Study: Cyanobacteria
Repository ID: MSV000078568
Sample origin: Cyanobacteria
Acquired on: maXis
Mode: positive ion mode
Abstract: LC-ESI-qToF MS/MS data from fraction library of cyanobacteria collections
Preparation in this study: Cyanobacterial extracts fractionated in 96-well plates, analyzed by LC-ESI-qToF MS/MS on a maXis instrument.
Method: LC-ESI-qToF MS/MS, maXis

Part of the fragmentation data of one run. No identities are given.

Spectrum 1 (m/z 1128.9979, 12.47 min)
158.9717 8
226.9562 25
294.9369 10
430.9108 12
447.9305 8
466.5344 100
467.5338 44
894.6340 9
907.8388 8
996.2354 8

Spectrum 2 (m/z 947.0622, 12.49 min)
158.9647 9
226.9507 15
278.1718 6
362.9157 9
430.9108 8
441.2827 8
466.5315 100
467.5352 55
468.5368 12
570.8798 8

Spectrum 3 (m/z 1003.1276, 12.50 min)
158.9637 15
226.9492 50
362.9287 12
430.9139 20
466.5324 51
494.5634 100
495.5659 29
522.5923 60
523.6029 24
864.7908 11

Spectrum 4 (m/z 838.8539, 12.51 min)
158.9639 7
226.9548 100
294.9418 15
362.9310 23
430.9197 36
498.9080 23
566.8985 31
567.9113 9
634.8873 27
702.8773 39

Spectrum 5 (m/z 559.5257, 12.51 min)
216.9294 12
226.9545 37
420.8871 13
421.9126 11
426.2162 10
427.1783 10
477.9469 11
525.3337 12
556.4744 11
559.5306 100
